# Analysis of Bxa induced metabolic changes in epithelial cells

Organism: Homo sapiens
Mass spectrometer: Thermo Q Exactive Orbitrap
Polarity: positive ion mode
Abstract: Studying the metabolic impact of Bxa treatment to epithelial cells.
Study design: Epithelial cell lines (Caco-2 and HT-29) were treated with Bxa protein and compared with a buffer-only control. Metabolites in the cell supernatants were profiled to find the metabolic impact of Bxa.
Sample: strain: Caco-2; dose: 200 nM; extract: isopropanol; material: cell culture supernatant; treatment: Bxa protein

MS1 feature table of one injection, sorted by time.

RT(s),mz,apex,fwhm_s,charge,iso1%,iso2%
292,342.968,2.0e4,11,-,-,-
292,163.060,3.7e4,12,-,-,-
292,204.087,3.4e4,12,-,-,-
292,386.147,2.1e4,17,-,-,-
292,354.080,5.6e4,3,1,25,-
292,98.512,2.2e4,13,-,-,-
292,325.113,1.8e4,9,-,-,-
293,196.170,1.7e5,6,-,-,-
293,89.507,1.3e5,3,-,-,-
293,144.982,9.5e4,12,-,-,-
293,127.039,6.1e4,12,-,-,-
293,97.028,3.6e4,12,-,-,-
293,410.051,6.0e4,15,1,14,-
293,131.930,5.0e4,3,-,-,-
293,174.953,4.1e4,14,-,-,-
293,154.990,3.3e4,5,-,-,-
293,150.020,2.4e4,5,-,-,-
293,155.974,2.0e4,7,-,-,-
293,234.990,1.9e4,4,-,-,-
293,109.028,1.7e4,12,-,-,-
293,149.940,1.7e4,14,-,-,-
293,144.066,1.3e5,10,1,7,-
294,118.065,9.4e4,15,-,-,-
294,275.993,5.1e4,17,-,-,-
294,138.043,1.9e4,6,-,-,-
294,141.000,7.4e4,49,-,-,-
295,533.326,5.7e4,3,1,27,-
295,229.988,2.2e4,19,-,-,-
295,89.507,9.7e4,9,-,-,-
296,663.454,2.7e4,37,-,-,-
296,271.093,3.4e4,7,1,13,-
296,790.589,2.9e4,12,-,-,-
296,200.044,2.2e4,8,-,-,-
296,222.097,1.9e4,8,-,-,-
297,144.982,1.1e5,4,-,-,-
297,351.101,4.7e4,5,1,20,-
297,228.069,2.1e4,60,-,-,-
298,169.069,6.1e4,23,-,-,-
298,548.504,4.1e4,28,1,45,-
298,243.134,3.9e4,6,-,-,-
298,269.088,3.8e4,7,1,11,-
298,280.996,1.9e4,10,-,-,-
298,306.991,3.2e4,15,-,-,-
299,540.447,2.4e4,59,-,-,-
299,144.982,1.2e5,2,-,-,-
299,627.535,2.4e4,3,1,42,-
299,210.058,1.9e4,55,-,-,-
299,288.299,1.8e4,8,-,-,-
300,320.134,5.9e4,7,1,14,-
300,172.956,1.3e5,15,-,-,-
300,288.280,2.0e4,7,-,-,-
300,353.117,2.9e4,13,-,-,-
300,288.299,2.2e4,9,-,-,-
300,214.096,2.0e4,9,-,-,-
301,214.084,1.9e4,7,-,-,-
301,100.076,4.7e4,50,-,-,-
302,169.086,1.7e4,27,-,-,-
302,184.060,1.8e4,24,-,-,-
303,92.037,2.9e4,150,-,-,-
303,776.573,2.3e4,12,-,-,-
303,288.281,2.5e4,7,1,33,-
303,214.084,2.2e4,6,-,-,-
303,489.359,2.0e4,4,2,52,-
303,223.081,1.9e4,11,-,-,-
303,363.101,1.8e4,4,-,-,-
305,214.084,2.1e4,8,-,-,-
305,268.104,1.1e5,6,-,-,-
305,466.176,6.2e4,3,1,28,-
305,427.173,4.2e4,7,1,12,-
305,383.108,2.5e4,8,-,-,-
305,449.149,2.2e4,2,-,-,-
305,320.097,5.1e4,6,-,-,-
305,288.280,2.2e4,7,-,-,-
305,452.395,2.0e4,45,-,-,-
306,383.116,8.1e4,25,-,-,-
306,136.062,4.8e4,5,-,-,-
306,307.027,4.2e4,15,-,-,-
306,391.102,4.2e4,17,-,-,-
306,275.075,2.2e4,4,-,-,-
307,425.138,8.3e4,9,1,24,-
307,394.353,2.0e4,48,-,-,-
307,447.120,1.8e4,7,-,-,-
307,118.065,9.7e4,16,-,-,-
307,260.074,2.8e4,13,-,-,-
307,214.096,1.9e4,6,-,-,-
308,204.056,4.9e4,29,-,-,-
308,426.325,2.1e4,9,-,-,-
308,199.180,1.8e4,53,-,-,-
309,483.377,4.4e4,3,2,47,-
309,288.299,2.3e4,11,-,-,-
309,214.096,1.8e4,8,-,-,-
309,460.276,1.8e4,20,-,-,-
309,680.481,2.1e4,43,-,-,-
310,166.072,1.2e5,5,1,6,-
310,122.096,1.1e5,8,-,-,-
310,299.118,4.4e4,10,-,-,-
310,300.202,1.7e5,7,-,-,-
310,537.152,2.0e4,6,-,-,-
310,147.076,1.9e4,26,-,-,-
311,280.150,2.3e4,6,-,-,-
